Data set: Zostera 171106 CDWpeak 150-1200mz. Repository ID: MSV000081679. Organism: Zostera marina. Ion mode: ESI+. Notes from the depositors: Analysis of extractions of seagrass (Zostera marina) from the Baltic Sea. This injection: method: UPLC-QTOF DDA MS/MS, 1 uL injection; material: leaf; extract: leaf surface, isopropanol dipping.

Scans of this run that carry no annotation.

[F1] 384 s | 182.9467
strong (>30%): 167.014 181.103

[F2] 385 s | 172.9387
strong (>30%): 158.001
medium (5-30%): 155.960 157.093 158.015 158.037 158.095 158.963 159.004 159.010 159.109 159.119 159.925 162.107

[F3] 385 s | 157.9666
strong (>30%): 158.003 158.097 158.151
medium (5-30%): 158.158
weak (<5%): 157.066 157.089 157.098 157.107 157.131 157.966 158.128 158.189

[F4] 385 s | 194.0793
strong (>30%): 154.966 155.972
medium (5-30%): 151.979 151.989 152.038 152.961 152.981 153.009 153.950 153.959 153.980 154.986 156.964 156.972

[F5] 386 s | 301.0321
strong (>30%): 174.148 182.114 215.113 216.863 219.942 221.899 230.124 244.909 261.200 262.848 282.270 282.283 283.191 286.956

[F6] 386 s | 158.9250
strong (>30%): 158.096 158.155
medium (5-30%): 158.001 159.099 159.118 159.158
weak (<5%): 158.012 158.118 159.007 159.031 159.068 159.076 159.087

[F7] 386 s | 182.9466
strong (>30%): 151.077 153.058 159.974 161.101 167.014 167.067

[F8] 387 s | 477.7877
strong (>30%): 175.083 303.964 320.298 321.127 323.138 338.308 377.824 379.737 388.811 397.176 438.192 462.260

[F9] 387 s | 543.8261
strong (>30%): 169.022 199.134 264.790 326.696 326.706 379.167 395.333 419.795 446.524 447.253 501.000 502.174 519.042 529.273

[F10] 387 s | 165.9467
strong (>30%): 155.976

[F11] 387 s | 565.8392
strong (>30%): 169.101 270.130 305.172 326.733 341.265 374.839 380.380 405.722 418.779 441.791 477.949 480.827 551.674 564.305

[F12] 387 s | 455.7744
strong (>30%): 167.028 216.935 236.989 245.896 296.032 330.200 348.703 353.144 355.831 376.785 380.366 389.281 423.366 432.245

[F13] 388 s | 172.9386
strong (>30%): 158.006
medium (5-30%): 154.076 155.059 157.089 157.103 159.080 159.110 159.118

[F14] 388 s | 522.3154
strong (>30%): 179.065 211.202 268.113 273.121 381.213 399.732 403.871 424.274 440.417 443.184 481.300 485.203 486.250 507.305

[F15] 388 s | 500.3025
strong (>30%): 182.969 297.863 307.727 330.995 332.986 360.772 379.147 379.165 380.118 383.200 408.299 409.848 421.157 422.147

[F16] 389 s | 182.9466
strong (>30%): 149.987 153.993 155.083 155.872 156.088 156.095 161.010 165.120 166.047 167.082 167.091

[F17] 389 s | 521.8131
strong (>30%): 216.066 262.921 360.107 361.828 374.025 401.188 408.200 418.203 420.970 454.302 460.993 479.371 482.162 489.346

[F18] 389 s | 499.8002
strong (>30%): 172.190 200.141 226.168 258.231 289.091 290.027 311.310 320.110 323.253 329.195 357.172 359.733 371.738 409.361

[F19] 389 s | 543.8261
strong (>30%): 199.134 345.165 372.192 375.962 379.165 397.246 399.092 413.292 442.813 459.940 471.353 486.404 528.271
medium (5-30%): 311.133

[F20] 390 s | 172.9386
strong (>30%): 155.082 157.999 158.009
medium (5-30%): 155.058 158.015 158.101 158.961 159.074

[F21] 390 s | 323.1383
strong (>30%): 241.884 243.881 285.105
medium (5-30%): 212.058 241.892 242.872 244.078 267.005 281.112 283.120 283.137 284.287 285.086 286.105

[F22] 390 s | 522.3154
strong (>30%): 219.022 268.264 287.314 352.080 379.202 393.306 396.790 399.765 409.077 423.246 427.114 440.155 444.095 448.163

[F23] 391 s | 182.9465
strong (>30%): 151.073 159.088 162.135 169.011 177.955

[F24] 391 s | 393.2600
strong (>30%): 290.244 335.306
medium (5-30%): 254.870 267.122 268.266 275.141 283.201 290.265 291.251 336.235 336.308 354.141 355.866 356.125

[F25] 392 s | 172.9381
strong (>30%): 158.002
medium (5-30%): 154.992 155.076 156.115 157.967 158.100 159.104

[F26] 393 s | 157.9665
strong (>30%): 155.128 156.065

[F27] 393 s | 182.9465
strong (>30%): 150.993 153.956 154.066 155.087 157.068 165.994 166.063 166.986 179.963 181.070

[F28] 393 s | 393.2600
strong (>30%): 217.964 252.064 254.099 268.273 281.183 289.063 290.248 311.132 312.913 314.198 324.172 335.322 351.171 355.118

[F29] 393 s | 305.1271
strong (>30%): 184.885 225.917
medium (5-30%): 223.911 225.051 239.872 261.921 261.972 263.161 263.174 267.129 267.957 268.057 268.270 290.095

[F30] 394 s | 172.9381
strong (>30%): 158.003
medium (5-30%): 151.072 154.009 154.118 154.989 155.968 157.098 158.105 158.958 160.082 171.099
